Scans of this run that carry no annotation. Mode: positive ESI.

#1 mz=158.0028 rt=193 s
55.935 (I=21.6)
78.997 (I=19.6)
90.948 (I=5.0)
97.008 (I=29.9)
106.992 (I=100.0)
115.964 (I=10.8)
125.002 (I=98.2)
128.951 (I=26.8)
135.945 (I=13.8)
146.961 (I=7.1)

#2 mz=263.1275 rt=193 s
107.085 (I=2.1)
128.062 (I=2.2)
143.085 (I=32.5)
171.080 (I=43.8)
175.075 (I=100.0)
176.079 (I=6.2)
177.091 (I=13.1)
203.106 (I=17.4)
220.905 (I=4.4)

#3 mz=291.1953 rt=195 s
81.070 (I=17.8)
95.086 (I=15.4)
121.065 (I=14.5)
185.132 (I=14.5)
199.111 (I=17.8)
213.128 (I=16.3)
227.179 (I=100.0)
255.174 (I=69.0)
273.184 (I=78.1)
291.195 (I=30.5)

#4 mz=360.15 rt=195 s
131.049 (I=11.8)
137.060 (I=100.0)
138.063 (I=15.1)
163.075 (I=6.5)
181.049 (I=3.7)
263.106 (I=2.6)
291.101 (I=4.0)
292.106 (I=2.7)

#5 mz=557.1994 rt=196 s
134.939 (I=1.7)
259.732 (I=1.9)
266.952 (I=1.8)
301.682 (I=2.0)
407.147 (I=9.5)
425.156 (I=8.5)
440.146 (I=2.6)
557.198 (I=100.0)

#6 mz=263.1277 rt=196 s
128.062 (I=3.8)
143.085 (I=35.2)
144.089 (I=2.4)
171.080 (I=48.8)
172.083 (I=3.2)
175.075 (I=100.0)
176.079 (I=5.8)
177.091 (I=16.0)
188.083 (I=3.1)
203.106 (I=18.1)

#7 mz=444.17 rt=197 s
229.085 (I=45.2)
263.106 (I=47.0)
291.100 (I=76.5)
307.096 (I=46.3)
308.103 (I=56.2)
337.106 (I=76.2)
353.100 (I=88.0)
368.124 (I=100.0)
369.128 (I=46.8)
383.148 (I=87.6)

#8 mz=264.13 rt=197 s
128.062 (I=5.8)
143.085 (I=42.9)
144.089 (I=7.3)
171.080 (I=48.0)
172.083 (I=11.2)
175.075 (I=100.0)
176.079 (I=22.1)
177.091 (I=16.5)
203.106 (I=14.5)
204.110 (I=4.3)

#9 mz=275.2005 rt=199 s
81.070 (I=45.0)
91.054 (I=42.9)
95.086 (I=33.9)
105.070 (I=73.2)
107.086 (I=44.3)
119.086 (I=59.9)
121.101 (I=37.1)
133.101 (I=100.0)
147.117 (I=67.8)
275.200 (I=88.6)

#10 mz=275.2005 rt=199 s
81.070 (I=47.8)
91.055 (I=40.8)
93.070 (I=36.0)
95.086 (I=34.9)
105.070 (I=74.0)
107.086 (I=34.3)
119.086 (I=69.3)
133.101 (I=100.0)
147.117 (I=54.3)
275.200 (I=62.2)

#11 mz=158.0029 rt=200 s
55.935 (I=20.8)
78.997 (I=18.4)
97.008 (I=30.0)
106.992 (I=100.0)
115.964 (I=10.7)
117.960 (I=4.7)
125.003 (I=98.1)
128.951 (I=24.8)
135.945 (I=11.8)
146.961 (I=7.1)

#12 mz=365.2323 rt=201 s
93.070 (I=6.0)
95.086 (I=4.8)
107.086 (I=9.1)
121.101 (I=19.5)
135.080 (I=7.6)
149.096 (I=100.0)
150.099 (I=5.6)
163.111 (I=5.1)
287.200 (I=4.8)
347.221 (I=48.7)

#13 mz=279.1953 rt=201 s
61.011 (I=45.4)
69.070 (I=59.8)
95.086 (I=46.5)
105.070 (I=49.0)
109.102 (I=43.3)
119.086 (I=63.1)
135.117 (I=50.8)
149.023 (I=100.0)
175.148 (I=66.6)
201.164 (I=40.7)

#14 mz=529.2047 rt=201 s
131.864 (I=6.4)
421.126 (I=12.5)
424.150 (I=13.4)
425.155 (I=11.0)
436.147 (I=35.2)
439.136 (I=60.6)
453.155 (I=7.1)
454.159 (I=100.0)
455.162 (I=12.7)
529.199 (I=44.1)

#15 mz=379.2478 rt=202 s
93.070 (I=14.0)
95.086 (I=13.8)
107.086 (I=14.7)
109.102 (I=13.0)
121.101 (I=49.4)
135.117 (I=15.0)
149.096 (I=100.0)
255.211 (I=8.5)
283.205 (I=21.4)
361.238 (I=40.1)

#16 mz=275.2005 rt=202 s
81.070 (I=46.4)
91.055 (I=49.1)
93.070 (I=35.4)
105.070 (I=76.3)
107.086 (I=38.4)
119.086 (I=80.0)
133.101 (I=100.0)
145.101 (I=33.9)
147.117 (I=70.4)
275.200 (I=89.4)

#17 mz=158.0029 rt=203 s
55.935 (I=21.7)
78.997 (I=20.5)
97.008 (I=30.2)
106.992 (I=100.0)
115.964 (I=11.5)
117.960 (I=5.6)
125.003 (I=99.1)
128.951 (I=25.9)
135.945 (I=12.3)
146.961 (I=7.6)

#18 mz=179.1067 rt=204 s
93.070 (I=22.4)
107.086 (I=44.8)
121.065 (I=13.5)
133.101 (I=100.0)
134.956 (I=27.8)
150.951 (I=18.1)
157.011 (I=12.8)
161.096 (I=54.7)
174.985 (I=17.1)
179.106 (I=81.3)

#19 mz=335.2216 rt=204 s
55.055 (I=24.4)
83.086 (I=24.2)
93.070 (I=25.7)
107.086 (I=50.3)
109.101 (I=31.5)
111.081 (I=30.7)
125.096 (I=28.3)
135.080 (I=36.3)
153.091 (I=100.0)
253.143 (I=40.5)

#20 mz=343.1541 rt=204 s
137.060 (I=16.1)
161.060 (I=100.0)
163.075 (I=17.5)
175.075 (I=37.4)
261.091 (I=20.7)
265.086 (I=57.9)
278.094 (I=16.7)
293.117 (I=42.1)
297.112 (I=22.0)
311.127 (I=60.2)

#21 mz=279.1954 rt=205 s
61.011 (I=33.5)
81.070 (I=34.9)
95.086 (I=34.4)
149.023 (I=100.0)
159.117 (I=32.8)
173.132 (I=32.0)
215.179 (I=54.8)
243.174 (I=75.8)
261.185 (I=48.3)
279.194 (I=30.9)

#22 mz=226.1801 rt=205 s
69.070 (I=28.9)
81.070 (I=60.3)
83.086 (I=72.4)
95.086 (I=56.8)
97.101 (I=50.0)
107.086 (I=44.1)
121.101 (I=37.5)
163.148 (I=51.5)
180.174 (I=100.0)
226.180 (I=31.0)

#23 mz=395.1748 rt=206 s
98.097 (I=100.0)
182.154 (I=15.8)
311.117 (I=52.5)
312.119 (I=4.1)
395.170 (I=2.9)

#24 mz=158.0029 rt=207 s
55.935 (I=20.4)
78.997 (I=18.6)
97.008 (I=31.1)
106.992 (I=98.3)
115.964 (I=12.6)
117.959 (I=5.8)
125.002 (I=100.0)
128.951 (I=25.2)
135.945 (I=12.3)
146.961 (I=7.7)

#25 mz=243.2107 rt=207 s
81.070 (I=26.9)
95.086 (I=32.2)
119.086 (I=35.5)
133.101 (I=18.6)
135.117 (I=22.0)
147.117 (I=26.4)
161.132 (I=31.0)
173.133 (I=18.6)
187.148 (I=29.3)
243.210 (I=100.0)

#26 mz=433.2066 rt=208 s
55.055 (I=6.5)
83.050 (I=9.6)
101.060 (I=2.9)
111.044 (I=22.5)
127.075 (I=6.5)
129.055 (I=3.5)
155.070 (I=100.0)
156.073 (I=5.0)
173.081 (I=20.8)
217.107 (I=9.3)

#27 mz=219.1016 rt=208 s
129.070 (I=13.3)
131.086 (I=27.2)
141.070 (I=17.2)
157.065 (I=19.3)
159.080 (I=30.3)
169.064 (I=14.0)
174.067 (I=50.5)
189.091 (I=100.0)
201.091 (I=40.2)
219.101 (I=39.3)

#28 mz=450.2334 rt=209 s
63.909 (I=13.1)
83.050 (I=3.9)
111.044 (I=13.0)
131.049 (I=4.2)
155.070 (I=100.0)
156.073 (I=4.1)
173.081 (I=24.9)
217.107 (I=14.1)
389.179 (I=5.9)
433.207 (I=4.6)

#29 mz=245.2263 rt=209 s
81.070 (I=39.6)
95.086 (I=47.9)
97.101 (I=37.6)
107.086 (I=38.8)
109.101 (I=37.5)
149.132 (I=85.8)
163.148 (I=100.0)
175.148 (I=51.0)
189.164 (I=48.3)
245.226 (I=69.4)

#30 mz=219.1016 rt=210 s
129.070 (I=15.9)
131.086 (I=24.3)
141.070 (I=17.5)
157.065 (I=15.6)
159.081 (I=24.8)
174.067 (I=48.3)
189.091 (I=100.0)
190.094 (I=23.4)
201.091 (I=36.3)
219.101 (I=35.3)

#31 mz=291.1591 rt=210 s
95.086 (I=5.2)
97.065 (I=5.1)
107.086 (I=16.7)
111.081 (I=11.4)
121.065 (I=9.7)
123.044 (I=100.0)
123.080 (I=15.6)
199.149 (I=5.1)
227.143 (I=24.7)
245.153 (I=41.4)

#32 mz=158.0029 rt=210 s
55.935 (I=20.6)
78.997 (I=19.9)
97.008 (I=29.3)
106.992 (I=98.9)
115.964 (I=11.6)
117.960 (I=5.4)
125.003 (I=100.0)
128.951 (I=24.4)
135.945 (I=12.6)
146.961 (I=6.6)

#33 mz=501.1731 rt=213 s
189.052 (I=24.0)
217.048 (I=4.7)
247.094 (I=4.2)
261.073 (I=19.3)
275.088 (I=2.1)
276.096 (I=100.0)
277.101 (I=8.3)

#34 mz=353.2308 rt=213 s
79.980 (I=5.7)
83.086 (I=6.1)
107.086 (I=7.3)
117.975 (I=5.5)
119.078 (I=5.8)
121.101 (I=5.8)
141.971 (I=4.9)
175.113 (I=6.9)
335.206 (I=8.8)
353.229 (I=100.0)

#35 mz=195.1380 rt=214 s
67.055 (I=47.0)
81.070 (I=100.0)
91.055 (I=36.5)
93.070 (I=71.0)
95.086 (I=41.4)
107.086 (I=36.6)
118.925 (I=48.7)
133.101 (I=50.7)
135.117 (I=80.4)
166.995 (I=46.7)

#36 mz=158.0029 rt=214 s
55.935 (I=19.5)
78.997 (I=21.5)
97.008 (I=30.7)
106.992 (I=100.0)
115.964 (I=13.3)
117.960 (I=6.3)
125.003 (I=98.7)
128.951 (I=26.8)
135.945 (I=12.6)
146.961 (I=6.0)

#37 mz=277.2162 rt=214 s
67.055 (I=53.5)
79.055 (I=49.3)
81.070 (I=67.2)
93.070 (I=100.0)
95.086 (I=50.3)
107.086 (I=69.4)
109.101 (I=34.4)
121.101 (I=44.1)
135.117 (I=45.2)
277.216 (I=50.9)

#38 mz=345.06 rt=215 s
137.060 (I=9.3)
138.068 (I=17.8)
285.039 (I=10.4)
313.034 (I=100.0)
314.039 (I=12.8)
315.013 (I=10.8)
329.029 (I=5.5)
330.037 (I=89.1)
331.040 (I=6.9)
345.060 (I=67.3)

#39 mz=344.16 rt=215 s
106.042 (I=6.7)
123.044 (I=12.1)
137.060 (I=21.7)
138.068 (I=36.3)
285.039 (I=10.3)
301.033 (I=8.5)
313.034 (I=100.0)
315.013 (I=11.4)
329.029 (I=13.9)
330.037 (I=90.4)

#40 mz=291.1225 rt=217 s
159.080 (I=25.1)
170.073 (I=18.2)
171.080 (I=12.6)
187.075 (I=26.6)
189.091 (I=13.1)
204.078 (I=10.5)
216.078 (I=26.2)
231.101 (I=69.6)
249.112 (I=100.0)
291.123 (I=37.7)

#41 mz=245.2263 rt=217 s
81.070 (I=55.9)
95.086 (I=50.9)
107.086 (I=48.5)
109.101 (I=52.1)
135.117 (I=45.6)
149.132 (I=100.0)
163.148 (I=80.1)
175.148 (I=51.9)
189.163 (I=51.2)
245.226 (I=69.8)

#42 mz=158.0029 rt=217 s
55.935 (I=20.7)
78.997 (I=19.1)
97.008 (I=29.1)
106.992 (I=98.0)
115.964 (I=12.8)
117.960 (I=6.4)
125.003 (I=100.0)
128.951 (I=24.7)
135.945 (I=13.1)
146.961 (I=6.8)

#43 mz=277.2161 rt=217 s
81.070 (I=32.7)
83.050 (I=59.6)
93.070 (I=29.8)
107.086 (I=31.2)
109.101 (I=32.2)
121.101 (I=89.8)
135.117 (I=49.2)
161.132 (I=32.7)
259.205 (I=39.0)
277.216 (I=100.0)

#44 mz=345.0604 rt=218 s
107.086 (I=2.8)
241.028 (I=13.4)
285.039 (I=9.7)
313.034 (I=100.0)
314.039 (I=12.2)
315.013 (I=11.8)
329.029 (I=2.7)
330.036 (I=82.5)
331.040 (I=7.0)
345.060 (I=65.2)

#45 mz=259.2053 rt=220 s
81.070 (I=26.1)
97.101 (I=39.1)
119.085 (I=22.4)
145.101 (I=29.8)
159.117 (I=50.2)
171.116 (I=20.8)
185.132 (I=37.9)
199.148 (I=33.0)
241.195 (I=100.0)
259.205 (I=38.3)

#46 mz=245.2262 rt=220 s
81.070 (I=66.4)
95.086 (I=64.6)
107.086 (I=60.7)
109.101 (I=51.8)
123.117 (I=43.7)
135.117 (I=55.2)
149.132 (I=100.0)
163.148 (I=70.0)
175.148 (I=44.0)
245.226 (I=65.5)

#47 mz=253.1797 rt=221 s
69.034 (I=7.5)
69.070 (I=7.9)
81.070 (I=6.2)
95.086 (I=9.7)
109.101 (I=10.4)
123.117 (I=13.4)
137.096 (I=12.2)
151.112 (I=7.4)
179.106 (I=100.0)
207.174 (I=12.3)

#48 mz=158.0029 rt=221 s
55.935 (I=19.7)
74.938 (I=5.4)
78.997 (I=20.6)
97.008 (I=27.6)
106.992 (I=100.0)
115.964 (I=14.9)
117.960 (I=6.5)
125.003 (I=87.1)
128.951 (I=22.4)
135.945 (I=11.5)

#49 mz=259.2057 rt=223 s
95.086 (I=13.1)
121.101 (I=12.1)
145.101 (I=13.2)
157.101 (I=12.9)
171.117 (I=24.4)
175.148 (I=13.2)
185.132 (I=25.1)
231.211 (I=11.2)
241.195 (I=35.8)
259.205 (I=100.0)

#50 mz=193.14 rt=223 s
72.045 (I=4.2)
100.076 (I=7.3)
119.049 (I=100.0)
120.052 (I=15.4)
193.141 (I=11.3)

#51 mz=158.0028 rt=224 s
55.935 (I=16.1)
74.938 (I=4.9)
78.997 (I=20.1)
97.008 (I=27.3)
106.992 (I=100.0)
115.964 (I=12.6)
117.960 (I=5.7)
125.003 (I=84.4)
128.951 (I=22.7)
135.945 (I=11.0)

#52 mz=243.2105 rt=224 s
81.070 (I=17.8)
95.086 (I=36.0)
119.086 (I=34.6)
121.101 (I=13.0)
147.117 (I=16.9)
161.132 (I=18.5)
173.132 (I=13.4)
187.148 (I=16.2)
201.164 (I=12.9)
243.210 (I=100.0)

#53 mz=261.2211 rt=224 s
81.070 (I=25.4)
95.086 (I=36.8)
107.086 (I=24.8)
119.086 (I=20.9)
121.101 (I=21.3)
147.117 (I=32.9)
161.132 (I=29.5)
173.132 (I=26.1)
189.163 (I=28.4)
243.210 (I=100.0)

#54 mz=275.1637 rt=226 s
97.065 (I=12.7)
107.049 (I=23.7)
109.101 (I=17.4)
133.065 (I=19.3)
133.101 (I=12.8)
147.080 (I=48.8)
159.080 (I=14.1)
173.096 (I=26.1)
229.158 (I=57.4)
275.164 (I=100.0)

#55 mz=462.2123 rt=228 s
137.060 (I=12.2)
151.076 (I=9.6)
163.075 (I=5.5)
189.090 (I=4.9)
201.091 (I=66.7)
202.095 (I=3.2)
219.102 (I=43.9)
261.111 (I=100.0)
262.116 (I=8.0)
349.218 (I=2.3)

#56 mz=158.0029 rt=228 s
55.935 (I=19.5)
78.997 (I=20.3)
97.008 (I=30.1)
106.992 (I=100.0)
115.964 (I=15.8)
117.960 (I=6.8)
125.003 (I=99.2)
128.951 (I=23.8)
135.945 (I=10.9)
146.961 (I=6.0)

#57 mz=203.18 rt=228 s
57.071 (I=23.3)
81.070 (I=22.5)
95.086 (I=67.1)
105.070 (I=21.7)
107.086 (I=44.0)
109.101 (I=37.5)
119.086 (I=20.9)
133.101 (I=27.8)
147.117 (I=50.4)
203.179 (I=100.0)

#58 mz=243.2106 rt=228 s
81.070 (I=22.7)
95.086 (I=38.7)
119.086 (I=48.2)
121.101 (I=17.5)
133.101 (I=18.2)
147.117 (I=29.5)
159.117 (I=25.1)
173.132 (I=22.7)
187.148 (I=29.7)
243.210 (I=100.0)

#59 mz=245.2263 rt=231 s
81.070 (I=45.4)
95.086 (I=44.1)
97.101 (I=46.9)
107.086 (I=34.7)
135.117 (I=33.6)
149.132 (I=100.0)
163.148 (I=96.7)
175.148 (I=39.4)
189.164 (I=46.9)
245.226 (I=64.4)

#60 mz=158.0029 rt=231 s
55.935 (I=17.7)
78.998 (I=20.1)
97.008 (I=29.1)
106.992 (I=100.0)
115.964 (I=13.5)
117.960 (I=5.7)
125.003 (I=96.4)
128.951 (I=22.0)
135.945 (I=10.0)
146.961 (I=6.0)

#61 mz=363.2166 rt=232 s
93.070 (I=12.7)
95.086 (I=19.7)
107.086 (I=18.6)
119.086 (I=12.7)
121.101 (I=47.6)
135.080 (I=14.1)
165.091 (I=100.0)
183.102 (I=96.9)
229.195 (I=27.3)
363.216 (I=39.5)

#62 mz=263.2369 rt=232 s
81.070 (I=61.4)
95.086 (I=100.0)
107.086 (I=40.9)
109.101 (I=65.1)
121.101 (I=43.4)
135.117 (I=36.1)
149.132 (I=44.5)
175.075 (I=52.5)
189.164 (I=46.3)
244.214 (I=49.6)

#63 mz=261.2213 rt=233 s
81.070 (I=32.5)
95.086 (I=52.1)
109.101 (I=32.2)
111.081 (I=50.6)
123.081 (I=47.8)
173.132 (I=34.6)
187.148 (I=38.1)
189.164 (I=53.4)
243.211 (I=100.0)
261.221 (I=64.9)

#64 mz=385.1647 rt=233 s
137.060 (I=42.0)
161.060 (I=89.8)
163.075 (I=28.1)
233.096 (I=29.3)
261.091 (I=30.4)
265.086 (I=67.1)
265.122 (I=27.2)
278.093 (I=19.1)
293.117 (I=60.8)
297.112 (I=100.0)

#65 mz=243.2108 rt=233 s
95.086 (I=29.1)
119.086 (I=24.1)
121.101 (I=22.7)
145.101 (I=25.8)
147.117 (I=25.5)
149.132 (I=20.0)
159.117 (I=27.8)
173.132 (I=57.5)
187.148 (I=53.5)
243.210 (I=100.0)

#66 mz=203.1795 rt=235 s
84.960 (I=36.9)
95.086 (I=73.0)
105.070 (I=34.0)
107.086 (I=31.0)
109.101 (I=42.4)
119.086 (I=46.9)
121.101 (I=32.4)
133.101 (I=46.9)
147.117 (I=60.9)
203.179 (I=100.0)

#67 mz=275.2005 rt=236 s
81.070 (I=46.4)
91.055 (I=42.9)
93.070 (I=37.3)
95.086 (I=35.8)
105.070 (I=81.6)
107.086 (I=37.5)
119.086 (I=79.2)
133.101 (I=100.0)
147.117 (I=66.7)
275.200 (I=87.8)

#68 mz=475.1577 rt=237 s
64.993 (I=1.0)
95.086 (I=1.3)
345.129 (I=1.2)
362.391 (I=1.3)
475.157 (I=100.0)

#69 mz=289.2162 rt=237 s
95.086 (I=50.1)
107.086 (I=35.6)
109.101 (I=37.7)
121.101 (I=54.9)
135.117 (I=68.4)
147.117 (I=24.9)
149.132 (I=28.6)
173.132 (I=24.4)
187.148 (I=24.4)
243.211 (I=100.0)

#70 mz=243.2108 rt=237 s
95.086 (I=38.1)
119.086 (I=28.9)
121.101 (I=24.8)
133.101 (I=26.1)
135.117 (I=28.6)
147.117 (I=23.6)
159.117 (I=26.0)
173.132 (I=33.8)
187.148 (I=38.0)
243.211 (I=100.0)

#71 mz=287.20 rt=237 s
95.086 (I=45.2)
109.102 (I=26.0)
121.101 (I=27.7)
133.101 (I=58.9)
147.117 (I=31.3)
171.116 (I=28.7)
185.132 (I=38.1)
199.148 (I=34.7)
241.195 (I=100.0)
287.200 (I=61.9)

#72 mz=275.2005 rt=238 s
81.070 (I=57.2)
91.055 (I=50.6)
93.070 (I=63.4)
95.086 (I=58.0)
105.070 (I=93.8)
107.086 (I=46.7)
119.086 (I=82.2)
133.101 (I=100.0)
147.117 (I=60.3)
275.200 (I=69.7)

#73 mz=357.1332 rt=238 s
67.055 (I=6.1)
81.070 (I=11.3)
95.086 (I=10.7)
107.086 (I=3.7)
109.101 (I=4.0)
131.049 (I=17.1)
135.044 (I=100.0)
136.047 (I=5.1)
137.060 (I=15.7)
163.075 (I=6.7)

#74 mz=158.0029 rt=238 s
55.935 (I=17.1)
78.998 (I=20.6)
97.008 (I=26.5)
102.092 (I=10.1)
106.992 (I=100.0)
115.964 (I=13.7)
117.960 (I=6.8)
125.003 (I=89.4)
128.951 (I=19.3)
135.945 (I=9.5)

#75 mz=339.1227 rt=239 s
131.049 (I=100.0)
135.044 (I=34.3)
137.060 (I=23.0)
163.075 (I=49.4)
175.039 (I=22.0)
261.090 (I=17.6)
263.106 (I=14.3)
289.085 (I=38.2)
303.101 (I=21.9)
321.111 (I=14.5)

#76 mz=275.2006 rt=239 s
81.070 (I=48.6)
91.055 (I=49.2)
93.070 (I=47.7)
95.086 (I=41.7)
105.070 (I=83.9)
107.086 (I=44.1)
119.086 (I=86.8)
133.101 (I=100.0)
147.117 (I=79.2)
275.200 (I=90.9)

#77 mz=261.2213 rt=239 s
81.070 (I=28.0)
95.086 (I=38.5)
107.086 (I=25.5)
119.086 (I=23.9)
121.101 (I=22.7)
147.117 (I=34.5)
161.132 (I=33.3)
179.143 (I=22.5)
189.164 (I=32.7)
243.211 (I=100.0)

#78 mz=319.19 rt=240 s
83.050 (I=56.6)
95.086 (I=16.5)
107.086 (I=21.6)
121.101 (I=29.9)
135.080 (I=23.2)
135.117 (I=18.6)
159.117 (I=16.7)
163.112 (I=17.0)
165.054 (I=100.0)
319.190 (I=23.9)

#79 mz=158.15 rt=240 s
55.935 (I=21.0)
78.998 (I=19.9)
97.008 (I=31.3)
106.992 (I=96.4)
117.960 (I=10.2)
125.003 (I=100.0)
128.951 (I=26.5)
135.945 (I=13.1)
146.961 (I=7.6)
158.154 (I=17.8)

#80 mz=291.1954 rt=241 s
67.055 (I=59.5)
79.055 (I=52.6)
81.070 (I=84.5)
95.086 (I=62.4)
107.086 (I=53.6)
119.086 (I=80.5)
131.086 (I=54.7)
135.080 (I=100.0)
145.101 (I=51.8)
147.080 (I=67.9)

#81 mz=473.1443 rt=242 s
149.023 (I=100.0)
175.039 (I=14.6)
193.049 (I=53.0)
341.065 (I=55.7)
342.069 (I=6.7)
359.076 (I=29.4)
385.091 (I=55.8)
386.096 (I=8.1)
429.118 (I=24.6)
473.145 (I=6.3)

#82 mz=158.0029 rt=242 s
55.935 (I=15.7)
78.997 (I=19.5)
97.008 (I=27.8)
102.092 (I=6.7)
106.992 (I=100.0)
115.964 (I=16.2)
117.960 (I=7.8)
125.003 (I=94.3)
128.951 (I=20.6)
135.945 (I=10.2)

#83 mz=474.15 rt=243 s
149.023 (I=100.0)
150.027 (I=12.6)
175.039 (I=14.8)
193.049 (I=50.6)
341.065 (I=47.6)
342.068 (I=16.1)
359.076 (I=25.6)
385.091 (I=44.8)
386.095 (I=18.5)
429.118 (I=19.2)

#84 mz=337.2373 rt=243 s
69.070 (I=100.0)
95.086 (I=57.7)
107.086 (I=55.1)
119.086 (I=41.3)
121.101 (I=49.1)
133.101 (I=46.9)
135.080 (I=87.0)
149.096 (I=45.4)
159.117 (I=43.7)
201.127 (I=49.4)

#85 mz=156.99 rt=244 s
53.940 (I=4.2)
74.938 (I=32.5)
78.997 (I=18.3)
92.948 (I=9.5)
97.008 (I=30.8)
106.992 (I=93.5)
115.964 (I=99.9)
125.003 (I=100.0)
126.955 (I=5.9)
133.975 (I=18.7)

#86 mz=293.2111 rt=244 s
69.070 (I=100.0)
95.086 (I=44.7)
107.086 (I=51.6)
119.086 (I=50.7)
121.101 (I=50.5)
135.080 (I=45.5)
159.117 (I=52.8)
205.158 (I=41.4)
223.133 (I=63.0)
293.210 (I=43.1)

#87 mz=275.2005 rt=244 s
81.070 (I=64.2)
95.086 (I=81.5)
105.070 (I=100.0)
107.086 (I=47.6)
119.086 (I=80.5)
121.101 (I=52.0)
133.101 (I=65.6)
147.117 (I=49.4)
173.132 (I=62.5)
175.148 (I=64.5)

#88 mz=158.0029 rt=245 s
55.935 (I=15.9)
74.938 (I=6.5)
78.997 (I=21.1)
97.008 (I=31.0)
106.992 (I=100.0)
115.964 (I=16.6)
117.960 (I=8.1)
125.003 (I=94.5)
128.951 (I=20.7)
135.945 (I=10.8)

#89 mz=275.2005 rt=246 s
81.070 (I=65.6)
95.086 (I=89.0)
105.070 (I=86.2)
119.086 (I=100.0)
121.101 (I=54.7)
133.101 (I=82.5)
147.117 (I=59.5)
173.132 (I=54.7)
175.148 (I=54.9)
275.200 (I=77.0)

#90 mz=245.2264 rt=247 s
81.070 (I=70.0)
95.086 (I=100.0)
109.101 (I=71.4)
121.101 (I=73.2)
123.117 (I=61.6)
135.117 (I=69.0)
149.132 (I=99.1)
175.148 (I=60.8)
189.164 (I=68.4)
245.226 (I=79.6)

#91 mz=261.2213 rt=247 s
81.070 (I=33.5)
95.086 (I=48.8)
109.101 (I=43.2)
111.081 (I=41.6)
123.081 (I=54.7)
147.117 (I=30.0)
187.148 (I=33.8)
189.164 (I=36.6)
243.210 (I=100.0)
261.221 (I=63.7)

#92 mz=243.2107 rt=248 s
95.086 (I=24.8)
119.086 (I=22.6)
133.101 (I=16.8)
135.117 (I=17.8)
145.101 (I=21.7)
147.117 (I=20.1)
159.117 (I=26.3)
173.132 (I=48.9)
187.148 (I=39.9)
243.210 (I=100.0)

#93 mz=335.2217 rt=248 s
95.086 (I=2.3)
107.086 (I=6.8)
121.101 (I=7.4)
135.080 (I=3.3)
149.096 (I=37.0)
193.123 (I=2.3)
239.179 (I=3.3)
257.190 (I=6.3)
317.211 (I=17.0)
335.221 (I=100.0)

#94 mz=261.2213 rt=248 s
81.070 (I=46.1)
95.086 (I=72.7)
109.101 (I=53.3)
111.081 (I=52.6)
123.081 (I=67.4)
173.132 (I=40.2)
189.164 (I=42.3)
243.211 (I=100.0)
244.214 (I=40.5)
261.221 (I=61.7)

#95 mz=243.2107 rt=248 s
95.086 (I=31.4)
119.086 (I=28.0)
121.101 (I=20.2)
135.117 (I=20.1)
145.101 (I=26.9)
147.117 (I=21.8)
159.117 (I=32.1)
173.132 (I=58.5)
187.148 (I=51.6)
243.211 (I=100.0)

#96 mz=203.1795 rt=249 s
84.960 (I=24.4)
95.086 (I=52.4)
107.086 (I=28.8)
109.101 (I=35.0)
119.086 (I=20.2)
121.101 (I=20.5)
133.101 (I=22.6)
147.117 (I=43.0)
161.132 (I=19.5)
203.179 (I=100.0)

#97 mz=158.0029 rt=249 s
55.935 (I=13.6)
74.938 (I=6.6)
78.998 (I=19.7)
97.008 (I=27.6)
106.992 (I=100.0)
115.964 (I=17.8)
117.960 (I=7.5)
125.003 (I=88.0)
128.951 (I=18.3)
135.945 (I=9.0)

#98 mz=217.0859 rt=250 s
129.070 (I=41.4)
131.086 (I=24.8)
141.070 (I=26.5)
157.011 (I=32.3)
157.065 (I=60.7)
159.080 (I=23.6)
169.065 (I=22.0)
187.075 (I=100.0)
199.075 (I=37.1)
217.086 (I=50.3)

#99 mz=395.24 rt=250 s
98.097 (I=100.0)
182.154 (I=17.1)
311.117 (I=49.0)
312.119 (I=4.9)
335.218 (I=14.6)
395.239 (I=31.1)

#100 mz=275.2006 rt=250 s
81.070 (I=40.9)
91.055 (I=44.5)
93.070 (I=35.2)
95.086 (I=31.8)
105.070 (I=71.6)
107.086 (I=38.6)
119.086 (I=72.5)
133.101 (I=100.0)
147.117 (I=54.2)
275.200 (I=73.0)

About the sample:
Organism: Euphorbiaceae
Instrument: Q-Exactive Plus
Study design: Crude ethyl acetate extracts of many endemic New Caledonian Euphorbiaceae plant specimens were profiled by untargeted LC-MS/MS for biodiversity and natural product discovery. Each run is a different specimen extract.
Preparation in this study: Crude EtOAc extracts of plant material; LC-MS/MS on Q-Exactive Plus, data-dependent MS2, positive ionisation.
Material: plant crude extract
Extract: ethyl acetate
Method: Q-Exactive Plus, ddMS2, positive mode
Setting: New Caledonia
Project: New Caledonian Euphorbiaceae part2
